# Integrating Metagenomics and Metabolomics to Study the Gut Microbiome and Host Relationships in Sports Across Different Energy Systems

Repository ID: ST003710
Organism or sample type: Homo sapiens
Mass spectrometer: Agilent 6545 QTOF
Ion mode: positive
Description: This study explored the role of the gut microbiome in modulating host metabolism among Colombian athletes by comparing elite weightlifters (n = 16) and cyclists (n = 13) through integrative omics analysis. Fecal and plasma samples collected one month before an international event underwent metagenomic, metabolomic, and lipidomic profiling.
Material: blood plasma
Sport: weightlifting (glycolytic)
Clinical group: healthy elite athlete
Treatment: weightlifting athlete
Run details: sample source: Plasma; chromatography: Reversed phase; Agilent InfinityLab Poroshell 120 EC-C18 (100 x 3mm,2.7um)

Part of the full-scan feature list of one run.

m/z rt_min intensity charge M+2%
1077.696 13.22 5.9e3 - -
543.345 13.22 5.5e3 2 -
258.110 13.22 5.1e3 - -
125.000 13.22 5.1e3 - -
619.295 13.22 4.9e3 1 -
797.038 13.22 4.7e3 2 -
641.450 13.22 4.6e3 1 -
805.026 13.22 4.0e3 - -
314.030 13.22 3.9e3 - -
808.032 13.22 3.8e3 2 -
592.348 13.22 3.2e3 1 -
825.003 13.22 3.2e3 1 -
563.823 13.22 2.1e3 - -
536.856 13.22 1.8e3 - -
823.501 13.22 1.4e3 2 -
841.990 13.22 1.4e3 - -
932.614 13.22 1.2e3 - -
812.512 13.23 7.8e3 2 -
869.373 13.23 6.0e3 1 -
580.291 13.23 5.9e3 1 45
1091.699 13.23 4.0e3 1 -
606.287 13.23 3.9e3 - -
608.323 13.23 2.9e3 - -
166.063 13.23 2.0e3 - -
316.025 13.23 1.6e3 - -
256.024 13.23 1.5e3 - -
528.410 13.23 1.5e3 - -
865.478 13.23 1.5e3 - -
645.498 13.23 1.4e3 - -
931.115 13.23 1.4e3 2 -
815.564 13.23 1.2e3 - -
550.387 13.25 5.4e3 1 -
843.989 13.25 2.2e3 - -
943.616 13.25 2.1e3 2 -
681.430 13.25 1.8e3 - -
724.450 13.25 1.5e3 - -
682.431 13.25 1.3e3 - -
926.636 13.25 1.3e3 2 -
630.298 13.25 1.2e3 - -
670.433 13.25 1.1e3 - -
487.281 13.27 6.2e3 1 -
614.340 13.27 2.2e3 - -
643.287 13.27 1.5e3 - -
503.254 13.27 1.5e3 - -
922.124 13.27 1.4e3 - -
691.276 13.27 1.4e3 - -
798.628 13.27 1.3e3 - -
825.561 13.27 1.3e3 - -
937.129 13.27 1.1e3 - -
646.279 13.28 8.8e3 1 25
662.252 13.28 2.1e3 1 -
823.542 13.28 1.6e3 - -
775.603 13.28 1.3e3 - -
675.509 13.28 1.1e3 - -
776.573 13.30 3.0e3 1 -
463.345 13.30 1.8e3 - -
177.112 13.30 1.3e3 - -
592.470 13.30 1.3e3 - -
679.508 13.32 1.3e3 - -
720.590 13.32 1.2e3 - -
485.381 13.33 1.3e3 - -
754.567 13.35 1.8e3 - -
886.521 13.35 1.5e3 - -
118.967 13.35 1.4e3 - -
472.325 13.35 1.4e3 - -
121.039 13.35 1.1e3 - -
583.325 13.37 4.1e3 1 -
461.324 13.37 2.1e3 - -
158.154 13.37 1.6e3 - -
519.404 13.37 1.5e3 - -
688.521 13.38 3.1e3 - -
285.243 13.38 2.8e3 - -
486.380 13.38 2.5e3 - -
678.508 13.38 2.3e3 - -
821.596 13.38 1.1e3 - -
336.326 13.40 5.8e3 - -
376.319 13.40 3.4e3 - -
781.594 13.40 1.9e3 - -
121.029 13.40 1.8e3 - -
223.170 13.40 1.8e3 - -
788.555 13.40 1.3e3 - -
644.495 13.42 3.9e3 - -
529.350 13.42 2.8e3 - -
508.340 13.42 2.3e3 - -
886.496 13.42 1.5e3 - -
86.941 13.42 1.4e3 - -
249.185 13.42 1.2e3 - -
762.646 13.43 1.3e3 - -
771.572 13.43 1.2e3 - -
285.336 13.43 1.2e3 - -
84.946 13.45 1.9e3 - -
601.477 13.45 1.7e3 - -
277.217 13.45 1.6e3 - -
821.621 13.45 1.5e3 - -
585.374 13.45 1.3e3 - -
279.094 13.46 1.5e3 - -
271.319 13.46 1.3e3 - -
122.054 13.46 1.2e3 - -
468.442 13.48 4.9e3 1 -
463.341 13.48 2.5e3 - -
766.626 13.48 1.5e3 - -
407.335 13.48 1.4e3 - -
909.238 13.48 1.2e3 - -
503.335 13.50 4.1e3 1 -
167.107 13.50 2.9e3 - -
97.065 13.50 2.0e3 - -
861.499 13.50 1.2e3 - -
572.370 13.51 4.3e3 - -
688.522 13.51 3.9e3 1 -
97.102 13.51 2.9e3 - -
245.176 13.51 2.4e3 - -
149.096 13.51 2.0e3 - -
101.060 13.51 1.8e3 - -
798.600 13.51 1.4e3 - -
149.036 13.51 1.2e3 - -
287.223 13.53 3.2e3 - -
736.522 13.53 1.6e3 1 -
283.264 13.53 1.3e3 - -
507.367 13.55 3.1e3 - -
467.374 13.55 2.2e3 - -
468.344 13.55 1.9e3 - -
750.544 13.55 1.8e3 - -
150.027 13.55 1.6e3 - -
745.556 13.55 1.4e3 - -
59.049 13.55 1.2e3 - -
865.485 13.55 1.2e3 - -
644.494 13.56 7.1e3 1 -
228.233 13.56 5.0e3 - -
223.170 13.56 5.0e3 - -
450.319 13.56 2.9e3 - -
282.280 13.56 2.4e3 - -
648.468 13.56 2.1e3 - -
692.492 13.56 2.0e3 - -
205.159 13.56 1.7e3 - -
163.148 13.56 1.6e3 - -
716.519 13.56 1.6e3 - -
488.313 13.58 1.6e3 - -
519.406 13.58 1.1e3 - -
55.055 13.60 2.7e3 - -
798.564 13.60 1.5e3 - -
115.964 13.60 1.4e3 - -
445.331 13.60 1.4e3 - -
233.191 13.60 1.2e3 - -
403.359 13.60 1.2e3 - -
600.469 13.61 6.6e3 1 -
199.169 13.61 4.7e3 - -
884.498 13.61 3.1e3 - -
114.092 13.61 1.6e3 - -
105.034 13.61 1.5e3 - -
552.403 13.63 4.8e3 1 -
344.317 13.63 2.2e3 - -
772.616 13.63 1.9e3 - -
585.374 13.63 1.5e3 - -
349.296 13.63 1.4e3 - -
886.520 13.63 1.3e3 1 -
864.500 13.63 1.2e3 1 -
556.443 13.65 6.6e3 1 -
574.266 13.65 2.3e3 1 -
533.382 13.65 1.8e3 - -
762.638 13.65 1.5e3 - -
821.586 13.65 1.2e3 - -
135.044 13.66 5.4e3 - -
532.374 13.66 3.1e3 - -
579.221 13.66 2.4e3 - -
59.931 13.66 1.4e3 - -
909.238 13.66 1.3e3 - -
864.484 13.66 1.2e3 1 -
785.709 13.66 1.2e3 - -
135.117 13.68 2.1e3 - -
788.560 13.68 1.6e3 - -
580.416 13.68 1.5e3 - -
502.329 13.68 1.4e3 - -
441.298 13.68 1.4e3 - -
117.935 13.68 1.3e3 - -
512.415 13.70 8.0e3 1 -
104.107 13.70 2.9e3 - -
530.358 13.70 2.8e3 - -
560.416 13.70 2.2e3 - -
383.204 13.70 2.0e3 - -
495.391 13.70 1.6e3 - -
720.586 13.70 1.4e3 - -
890.516 13.70 1.3e3 - -
165.055 13.70 1.3e3 - -
561.414 13.71 3.9e3 - -
558.404 13.71 2.8e3 2 -
451.364 13.71 2.3e3 - -
111.008 13.71 2.0e3 - -
468.418 13.71 1.6e3 - -
779.542 13.71 1.3e3 - -
141.114 13.71 1.2e3 - -
499.405 13.71 1.2e3 - -
468.390 13.73 8.1e3 1 -
481.351 13.73 6.3e3 - -
281.248 13.73 4.6e3 - -
425.215 13.73 4.2e3 - -
399.326 13.73 4.0e3 - -
129.018 13.73 3.2e3 - -
319.299 13.73 2.8e3 - -
386.382 13.73 1.8e3 - -
139.003 13.73 1.7e3 - -
